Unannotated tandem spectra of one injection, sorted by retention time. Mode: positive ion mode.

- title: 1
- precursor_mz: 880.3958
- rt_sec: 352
peak_mz|abundance
104.1119|12
183.1148|10
193.1019|11
240.0903|10
243.1445|15
253.1324|11
291.9231|10
310.2088|11
319.2202|11
355.2365|11
379.2574|11
434.2137|12
460.2399|12
495.1383|19
515.0347|11
521.2755|12
541.2939|9
542.3066|15
555.3698|10
579.6182|12
581.2940|14
585.0379|10
622.0446|10
653.8105|10
713.2894|11
744.4038|10
746.3833|13
761.3723|13
783.7608|10
814.3469|9
820.3813|19
821.3801|19
822.3936|12
823.4129|9
877.3636|11
880.3922|100

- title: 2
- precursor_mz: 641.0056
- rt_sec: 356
peak_mz|abundance
149.0665|27
324.1606|12
347.6615|17
382.2884|22
389.2389|6
400.1826|14
425.3293|27
433.0289|13
454.7944|11
461.1074|15
489.1380|13
495.3534|17
502.4587|28
508.0929|11
517.9958|19
537.2765|17
539.9982|10
558.0236|18
561.9545|14
566.0948|11
568.4015|11
580.1540|14
583.0979|8
587.6576|23
594.2981|11
596.8521|10
597.9642|16
602.0297|100
603.0263|14
607.3617|8
612.2064|13
617.9796|11
619.9628|19
620.2192|19

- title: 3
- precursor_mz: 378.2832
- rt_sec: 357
peak_mz|abundance
100.1097|12
135.0786|100
136.0860|30
149.0974|11
167.9894|5
181.0813|8
184.0742|7
189.1255|4
191.0876|7
232.0732|7
270.0004|11
275.9526|8
287.1142|10
293.1156|8
295.1931|6
311.1769|8
376.3148|4

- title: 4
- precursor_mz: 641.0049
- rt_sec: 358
peak_mz|abundance
176.0689|18
185.1496|16
197.8483|7
243.0251|13
244.0819|18
269.9071|17
278.1845|12
282.9325|9
294.0764|9
301.1635|12
339.2842|15
340.2847|8
357.2302|15
361.8794|15
383.1037|16
386.8367|13
469.1305|10
502.3559|12
519.0005|11
542.3164|10
549.9466|8
551.1268|10
577.2095|15
582.0227|23
596.4049|10
602.0229|100
603.0229|18
638.9561|6
641.0021|12

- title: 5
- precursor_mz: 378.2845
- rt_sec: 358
peak_mz|abundance
100.1099|15
115.9574|21
135.0788|100
149.1406|9
182.1579|4
184.1379|22
200.0156|10
240.9024|6
308.9216|8
313.2135|6
331.2209|9

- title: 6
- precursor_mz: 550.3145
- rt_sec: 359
peak_mz|abundance
95.0919|4
116.0694|100
116.1083|4
119.0878|5
135.1208|9
137.0965|5
153.0620|3
164.1259|5
190.9624|6
197.1250|4
201.0124|4
214.0446|5
239.1326|5
245.2242|5
277.2326|5
280.1826|3
301.2464|3
319.0153|3
337.2728|25
337.3249|4
338.2820|13
372.9395|6
378.2991|6
413.2173|4
457.0499|5
489.0035|4
492.0348|4
494.0086|4
532.3068|4
548.0446|4

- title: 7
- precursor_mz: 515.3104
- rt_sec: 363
peak_mz|abundance
104.1041|23
146.9827|19
171.1142|12
185.0775|9
205.1319|10
295.8932|8
313.2720|22
353.2610|7
360.1740|14
374.1716|9
410.2121|14
415.2167|10
419.2581|11
422.1523|9
425.5198|19
456.2909|7
459.1757|10
459.2433|100
459.3214|7
460.2552|16
460.6529|9
475.0356|7
479.2014|8
479.3398|5
489.2739|14
512.2913|6
515.3081|4

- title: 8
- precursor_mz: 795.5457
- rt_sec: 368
peak_mz|abundance
174.0771|12
213.1194|9
227.9300|7
327.1784|7
339.2295|11
357.0758|9
357.8395|11
429.0580|6
467.2065|6
473.0331|9
473.1747|9
477.8531|9
480.7126|8
493.9841|7
500.7328|14
514.6065|11
562.9911|7
579.2334|8
608.4655|13
619.5753|8
643.0022|7
661.4241|10
664.0130|12
675.9357|8
707.3552|9
712.9590|12
727.9127|7
731.9288|8
734.3510|9
744.2743|10
757.0614|10
761.4599|7
764.3629|7
774.2870|9
783.0047|7
795.5402|100

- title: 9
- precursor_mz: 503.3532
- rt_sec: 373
peak_mz|abundance
100.9947|17
152.9443|9
167.1023|9
173.8673|5
174.0536|8
198.8929|6
208.9959|5
210.9663|13
213.0420|7
286.1827|9
294.1374|7
361.0117|8
366.2207|6
369.1964|6
370.9518|6
371.9604|5
378.9597|5
387.1283|5
391.1206|7
410.9805|11
445.1425|6
451.1606|10
464.2292|3
503.3521|100

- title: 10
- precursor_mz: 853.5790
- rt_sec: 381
peak_mz|abundance
117.9954|6
133.1007|11
196.1075|14
200.9703|9
237.1876|11
278.9254|9
313.2080|9
378.1796|10
417.1754|6
480.9190|6
500.2982|4
502.0130|11
502.3065|12
509.2567|6
513.1407|8
517.2493|9
540.6392|8
575.5030|5
590.5303|9
597.0187|7
606.4886|5
607.4390|4
620.0787|4
647.0892|5
668.9836|5
670.0302|5
681.2690|6
705.3682|4
736.7638|4
779.9117|5
796.4047|7
814.9406|4
845.8512|7
853.5852|100

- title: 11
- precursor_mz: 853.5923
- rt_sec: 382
peak_mz|abundance
185.0942|5
229.1184|6
258.0092|5
263.2410|9
265.0094|6
283.0002|5
313.2785|5
319.1915|7
319.2626|13
359.2657|6
365.1302|9
372.6993|10
378.1820|5
383.0605|7
387.2657|10
458.1949|6
470.9691|5
486.2650|6
561.2265|9
564.2076|7
575.5045|5
576.5131|8
589.0015|6
590.3266|7
595.6741|9
603.5077|6
622.0280|9
622.2881|9
645.7394|7
667.9050|9
673.3667|7
679.0701|6
731.2144|7
738.4329|6
837.4264|9
853.5868|100

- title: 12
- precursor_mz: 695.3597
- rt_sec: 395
peak_mz|abundance
100.9451|3
112.9832|5
133.0858|4
178.8834|2
228.9551|2
245.1525|2
255.2537|3
315.0614|4
348.1501|2
365.1619|2
372.2064|3
381.7771|2
391.0125|4
397.1748|2
413.2629|3
419.2237|2
431.0716|3
449.1739|3
457.2415|5
458.8398|2
498.0329|3
504.8939|2
513.2158|3
526.9688|2
554.2065|2
567.9033|3
568.3262|3
591.0526|2
598.4658|2
609.1453|2
622.0180|3
636.3441|2
656.3884|2
674.4686|3
675.3809|2
695.3619|100

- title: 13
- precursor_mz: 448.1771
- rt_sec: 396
peak_mz|abundance
123.0789|15
125.0556|14
182.1104|7
284.0851|10
306.2828|10
307.2477|9
309.0044|14
404.1895|52
404.6606|6
410.2935|9
415.2613|5
436.8118|6
438.7021|8
448.1748|100

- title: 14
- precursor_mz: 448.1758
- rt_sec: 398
peak_mz|abundance
143.0835|4
159.1182|9
171.1124|4
173.1313|65
174.1360|11
175.1327|7
176.1133|6
185.1311|8
195.1386|7
199.1409|6
214.9942|4
227.1140|6
239.0722|7
255.2037|6
256.2132|4
260.1700|6
288.2001|4
289.2018|6
298.1195|5
299.2067|4
327.2294|8
328.2447|2
340.1686|4
345.1828|3
358.1635|4
383.2157|3
404.1909|13
405.1978|4
410.3287|4
427.3529|2
445.2694|3
448.1761|100

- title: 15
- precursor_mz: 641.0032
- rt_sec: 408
peak_mz|abundance
113.0539|49
121.0999|81
177.8549|47
189.0126|67
192.8387|75
205.1183|48
255.1591|47
257.2233|41
283.2641|45
284.2256|62
284.2524|68
303.9538|61
334.2150|47
338.1935|31
347.1706|55
411.1963|60
442.3798|29
459.9244|61
466.9455|24
481.2687|57
485.7533|27
512.2968|81
513.0175|38
516.7830|56
517.9927|54
573.8240|63
576.2400|71
579.9815|55
583.2138|27
601.9863|52
602.0259|91
603.2913|42
616.2073|32
631.0033|100
638.3035|60
639.3367|54

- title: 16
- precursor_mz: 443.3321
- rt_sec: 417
peak_mz|abundance
149.0568|9
163.1066|9
175.1150|10
177.0912|8
183.1186|10
193.8721|11
209.0794|9
221.1129|6
227.1366|3
229.1418|4
237.0755|6
267.2124|12
271.2258|6
278.2151|7
303.1819|5
331.0985|7
337.2143|10
341.8290|5
357.1700|6
359.1905|15
365.1595|10
425.3363|7
440.4101|6
443.3330|100

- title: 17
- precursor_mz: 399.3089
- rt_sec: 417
peak_mz|abundance
126.8952|5
190.0196|5
195.9470|6
216.9805|5
228.0061|9
228.9202|11
230.1623|6
235.0814|8
243.0547|6
279.2927|10
288.9342|5
289.9241|5
313.1328|6
316.9419|4
319.1828|9
332.9348|5
333.2040|5
338.2072|11
341.1744|14
343.9158|6
357.0083|4
359.1808|11
362.1249|5
374.2002|8
375.1836|7
399.3038|100

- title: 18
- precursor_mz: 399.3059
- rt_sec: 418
peak_mz|abundance
115.9587|11
125.9885|11
181.0130|6
195.0264|7
218.9702|9
225.9680|13
269.1200|5
277.2203|7
292.0499|6
308.0970|5
309.1130|5
315.1546|7
319.1967|3
319.9792|11
329.1980|7
337.0993|8
337.1981|7
342.1789|7
357.1481|17
358.1483|6
359.1863|8
360.1812|9
361.1947|6
374.1690|7
377.1958|9
379.3161|6
393.9652|8
397.2251|4
399.3069|100

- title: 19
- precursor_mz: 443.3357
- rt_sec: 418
peak_mz|abundance
115.9574|8
163.1194|7
189.1593|6
191.1208|11
208.1358|8
209.1126|9
211.1460|8
220.0668|6
291.0796|10
295.2015|13
296.2001|9
311.2332|8
325.2119|9
329.1562|9
341.2345|7
342.1823|7
359.1915|8
378.2628|6
394.3156|10
399.2461|5
405.0167|4
407.4822|3
425.3333|11
428.3177|6
441.3470|4
443.3356|100

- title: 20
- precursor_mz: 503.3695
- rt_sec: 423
peak_mz|abundance
99.0873|18
103.0739|10
105.0682|59
111.0521|16
115.0382|29
115.0694|8
117.0891|35
127.0379|26
133.0981|100
134.1057|22
135.0817|15
136.0808|17
145.1066|23
147.0841|23
149.0967|31
153.0939|30
157.0990|36
157.1214|20
171.0974|17
175.1100|19
175.1289|11
192.1472|16
247.1201|16
251.1808|16
261.0912|19
347.1914|17
378.2534|16
404.0815|12
407.2126|17
418.2170|27
426.3172|14
455.3358|13
457.0795|13
501.3506|13

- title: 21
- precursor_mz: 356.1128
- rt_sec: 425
peak_mz|abundance
99.0652|10
127.1042|13
131.0795|15
133.0641|72
134.0702|23
136.0900|12
147.0777|38
148.0234|15
148.0843|20
162.0313|13
163.1046|11
164.0334|12
167.9876|16
168.9980|15
177.0402|18
185.1047|20
189.1277|35
190.1342|13
245.2375|12
255.2342|15
260.1008|12
262.1167|11
263.2367|11
266.0660|26
272.2077|14
296.1751|10
300.0466|31
302.0588|11
310.1269|10
318.1709|11
322.1154|10
323.0656|11
323.1467|22
324.1156|13
337.2003|12
356.1144|100

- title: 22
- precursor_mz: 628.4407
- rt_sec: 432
peak_mz|abundance
155.0883|3
184.0779|3
325.2142|100
326.2131|18
327.2281|10
381.3337|3
462.0054|4
561.0057|4

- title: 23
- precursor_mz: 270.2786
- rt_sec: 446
peak_mz|abundance
102.0908|9
111.0556|13
142.0711|9
154.0268|9
165.1194|8
173.0555|9
228.0877|8
268.1832|11
270.2766|100

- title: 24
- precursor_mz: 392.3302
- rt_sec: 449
peak_mz|abundance
95.0874|7
106.0627|5
143.0831|5
149.0231|11
155.0878|7
157.0974|4
161.1312|5
172.1115|7
173.1127|10
174.1244|10
175.1320|6
176.1418|3
182.1110|4
188.1406|4
194.1061|5
197.1317|6
207.1216|4
212.1381|3
214.1696|3
224.1492|3
237.1593|4
247.1263|3
249.1644|6
250.1782|4
262.1744|4
265.1600|4
267.1759|3
279.2104|3
281.1954|8
322.2523|3
323.2095|5
336.1813|3
346.0822|3
364.3055|4
375.2907|5
392.3279|100

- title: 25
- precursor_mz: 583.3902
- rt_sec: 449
peak_mz|abundance
99.1137|4
101.0907|3
117.0870|5
137.1046|5
140.0634|4
175.1204|2
183.0999|2
186.1247|6
234.9748|3
250.1894|4
267.1246|3
269.1991|4
337.1640|4
337.2056|3
341.0613|2
371.2403|3
375.2878|3
378.1651|3
408.2260|3
413.9715|3
439.1344|4
446.2774|3
447.3119|4
448.2910|4
456.9975|3
493.3159|3
505.3324|4
517.1794|2
532.2697|3
543.3161|5
558.0275|4
563.3807|2
565.3871|3
576.8478|3
580.3460|4
583.3926|100

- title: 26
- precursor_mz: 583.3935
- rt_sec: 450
peak_mz|abundance
115.1007|4
141.1319|2
166.1604|3
175.1357|3
211.0945|3
214.0414|2
215.1602|2
219.1051|3
235.1125|2
236.9842|2
249.1111|2
251.1622|3
259.2395|2
286.9373|2
291.2195|3
331.2114|2
357.1999|3
366.3297|7
389.2570|4
421.2750|4
429.2973|3
442.3276|2
447.2861|6
467.3196|2
487.2901|3
494.2730|2
499.3385|3
547.4062|3
558.0137|7
561.3923|2
567.0208|3
580.8822|2
581.2921|3
581.3538|3
581.4064|2
583.3911|100

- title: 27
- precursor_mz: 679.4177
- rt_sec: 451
peak_mz|abundance
164.1103|4
170.9826|4
184.0710|7
185.0813|6
205.0883|9
205.1143|5
217.1612|5
238.1134|6
270.1585|6
280.1605|8
319.1586|5
319.2014|5
341.3287|6
349.1683|5
356.2390|6
370.2863|7
374.2026|6
377.1517|3
392.7750|4
436.2825|9
448.0969|4
460.9192|4
461.2896|9
469.2626|6
472.2477|6
473.2114|5
478.7555|7
564.4975|6
566.2128|7
567.4185|4
603.2652|6
633.4177|4
640.3545|3
676.5035|5
677.4023|5
679.4106|100

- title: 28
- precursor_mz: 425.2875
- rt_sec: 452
peak_mz|abundance
97.1027|7
107.0875|11
132.0803|9
137.1258|9
143.0997|9
145.1004|11
155.0696|6
168.0561|8
173.0948|12
175.1086|9
180.0937|7
189.1685|9
197.0827|8
199.1153|9
203.0333|6
205.0494|15
207.1111|8
217.1203|7
225.1627|8
235.0205|7
237.1424|7
240.1925|14
245.1502|7
256.1815|7
264.1942|7
266.7664|7
269.2194|6
298.1626|9
317.0844|6
323.9847|7
343.2064|7
391.3178|8
397.1950|9
397.2308|7
423.2887|14
425.2837|100

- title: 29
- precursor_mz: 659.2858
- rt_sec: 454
peak_mz|abundance
95.0827|2
110.9367|2
137.0900|3
163.1109|2
173.0788|2
179.1519|2
208.2088|2
256.1233|2
261.0950|2
263.0912|3
272.1705|1
322.1240|1
323.1796|2
337.0512|2
343.1297|1
377.1455|2
377.3238|1
392.1711|2
415.1618|3
465.3175|2
469.3239|3
479.2830|2
504.3390|1
520.5262|1
531.3320|1
542.2206|1
576.5020|1
581.2878|2
582.2322|3
612.4161|1
617.2440|2
639.3128|6
640.4382|1
641.3319|1
657.4138|3
659.2858|100

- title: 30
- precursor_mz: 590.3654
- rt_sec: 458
peak_mz|abundance
110.0694|8
179.1414|11
205.0434|9
206.9941|7
207.1131|7
216.1408|14
232.1260|23
234.1627|11
235.1164|8
244.1322|8
262.1529|9
274.1704|12
280.1580|7
281.1533|14
282.1412|11
303.1886|7
303.2298|10
359.2098|9
364.8128|8
423.2841|9
424.2634|9
470.3128|9
470.3446|12
471.3236|13
474.3279|12
478.2434|10
517.2699|7
528.3277|8
530.2521|7
530.3033|8
530.3445|18
531.3457|15
533.3404|10
587.4489|9
588.3520|17
590.3651|100

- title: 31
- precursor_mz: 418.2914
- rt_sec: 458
peak_mz|abundance
105.0692|20
109.0624|10
135.1169|14
169.0222|5
170.1033|17
170.1254|9
170.9356|10
203.1261|8
215.0708|6
227.0762|10
239.1503|10
246.0115|4
253.1642|18
254.1662|10
286.0388|13
287.0370|8
306.1642|37
307.2090|6
316.0836|18
331.2161|7
338.1210|16
364.0828|41
365.0731|5
372.1370|7
375.2213|6
377.2468|11
403.9698|8
418.2911|100

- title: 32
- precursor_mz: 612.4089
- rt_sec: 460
peak_mz|abundance
102.0682|6
116.0688|5
162.0851|3
175.1222|3
198.8652|4
242.0923|3
255.7593|2
274.3350|2
277.2038|3
284.2669|3
323.0735|3
331.1995|3
332.1978|4
360.1482|4
424.2715|2
429.2775|4
447.2928|4
447.3338|5
451.2273|2
465.2803|2
504.3145|2
505.3136|4
506.2433|3
526.1979|2
528.7267|2
529.0056|2
533.1003|2
536.3298|2
554.0066|3
554.4064|3
561.3841|4
563.3853|3
609.3972|3
609.9097|3
610.2852|3
612.4101|100

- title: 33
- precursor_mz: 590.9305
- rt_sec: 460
peak_mz|abundance
99.0741|33
101.0944|31
115.0754|52
117.0892|32
175.1300|57
190.1259|38
202.0862|23
214.1554|22
215.1707|29
218.1499|27
233.1818|44
234.1480|68
242.2218|42
255.0504|23
262.1664|55
278.1332|31
280.1539|74
281.1568|25
325.3257|27
331.1859|34
355.2377|32
362.9948|32
415.2060|29
425.3130|31
426.3157|22
451.7458|28
472.3178|22
473.2921|28
478.2339|45
505.3201|22
530.3435|100
531.3434|44
532.3675|30
584.4166|22
588.3619|49
589.3252|22

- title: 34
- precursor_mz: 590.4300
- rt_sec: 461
peak_mz|abundance
99.0830|40
101.0592|35
101.0831|37
115.0739|25
117.0888|100
118.0975|28
148.0905|24
157.1212|47
175.1340|48
189.1238|30
216.0982|22
218.1423|29
229.0482|20
233.1705|25
252.1808|32
262.1303|20
274.2057|24
275.2392|26
280.1568|28
298.1638|26
305.1642|22
322.1649|21
349.2563|20
367.2633|33
418.2164|24
470.3277|39
475.3737|31
508.2003|29
528.3220|42
530.3580|70
532.2957|29
534.7457|22
540.0185|21
587.3961|23
588.3491|55
590.4304|45

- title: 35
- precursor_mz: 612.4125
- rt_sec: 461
peak_mz|abundance
117.0856|3
140.0663|4
144.0396|3
157.1079|5
207.1736|3
256.0765|3
264.1711|3
283.2634|6
292.7829|5
326.0761|2
330.1481|4
339.2209|2
356.7029|3
387.2345|3
389.2504|5
407.2516|2
416.0761|2
448.9742|3
495.4106|3
505.3439|6
506.3437|3
506.4243|3
512.3630|2
537.3523|3
547.1415|4
550.3411|2
563.3785|3
595.4409|2
597.9651|3
609.3400|2
609.4426|3
610.1031|2
610.4672|4
610.5176|3
612.4102|100

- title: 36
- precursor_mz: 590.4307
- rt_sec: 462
peak_mz|abundance
108.0826|23
115.0793|45
117.0949|46
118.0741|19
158.1230|22
173.0880|17
175.0793|17
175.1299|23
176.1338|22
176.1539|18
183.0959|22
219.1081|18
235.1334|16
235.1728|20
245.1483|18
251.1814|21
281.1580|20
295.2117|23
299.0565|24
310.2216|17
341.2455|17
368.0105|25
368.1805|18
371.9606|24
393.2666|20
410.2252|17
416.2079|18
470.3171|36
476.2265|19
483.3533|19
530.3434|53
531.3438|26
559.0303|24
574.4177|16
587.4086|87
588.4230|100

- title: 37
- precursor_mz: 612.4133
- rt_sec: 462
peak_mz|abundance
117.0896|5
168.0113|3
176.1327|2
204.0998|3
210.0740|3
216.1241|2
235.1197|2
245.2311|3
248.1325|2
283.2764|2
299.1402|2
313.1935|4
326.1205|2
327.1933|2
331.2059|4
364.2091|2
387.2253|2
418.2493|2
429.2842|2
445.2874|2
448.3056|3
452.1863|2
462.9537|2
499.1063|2
505.3414|4
506.3150|2
506.3463|3
507.3354|2
561.1567|2
563.3863|2
564.3736|2
595.4231|2
609.5363|2
610.3784|2
610.8544|2
612.4126|100

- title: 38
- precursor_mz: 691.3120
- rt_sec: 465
peak_mz|abundance
124.9358|1
194.1163|1
266.1241|1
277.1343|1
295.1962|1
295.2701|1
313.2256|1
323.2404|1
331.1491|1
341.8665|1
370.1985|2
435.2859|1
473.3253|1
477.2542|1
487.2881|1
502.3207|1
504.9709|1
508.2960|1
567.4553|1
576.3816|1
576.4707|1
591.1250|1
607.4299|1
629.4389|1
631.4176|1
635.2561|2
636.2663|1
645.6068|1
661.2977|1
670.9789|1
671.3312|1
672.3889|1
689.5320|1
691.3157|100

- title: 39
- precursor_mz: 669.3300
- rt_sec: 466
peak_mz|abundance
163.0167|16
173.1286|8
181.0229|61
184.8874|7
199.0304|7
203.1837|9
225.1678|7
239.0642|11
245.0630|7
245.0888|9
254.9383|8
257.0564|12
283.1054|14
297.1271|9
301.1571|33
313.1197|19
314.1208|8
327.1317|7
337.2029|10
361.2082|7
369.1820|100
370.1815|33
377.9930|7
501.1429|16
502.3235|10
539.9968|14
557.1955|24
558.2062|11
573.4944|7
591.4496|8
613.2671|97
614.2703|35
622.0342|44
623.0388|10
666.3992|9
669.3257|66

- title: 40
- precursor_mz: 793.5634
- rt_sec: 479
peak_mz|abundance
121.1038|4
146.9806|4
184.0724|100
185.0746|7
187.0803|4
208.0145|5
231.0297|4
265.2671|4
267.9938|4
279.0914|3
281.7722|4
313.2745|3
337.2642|3
345.1243|3
411.1597|5
451.3330|3
503.3137|3
574.3316|3
575.5357|3
577.5198|5
621.4788|10
622.4831|3
626.4974|4
645.4538|6
745.4777|24
746.4868|5
747.4934|7
782.5795|16
783.5697|12
784.5699|4
786.5714|5
786.5985|4
788.5500|3

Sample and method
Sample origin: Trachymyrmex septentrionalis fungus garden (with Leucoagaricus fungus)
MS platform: maXis
Material: fungus garden
Health: healthy
Latitude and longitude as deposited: 33.08 N, 81.77 W
Setting: Georgia (colony collection site)
Method: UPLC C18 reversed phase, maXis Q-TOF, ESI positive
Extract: dichloromethane-methanol 2:1
Title: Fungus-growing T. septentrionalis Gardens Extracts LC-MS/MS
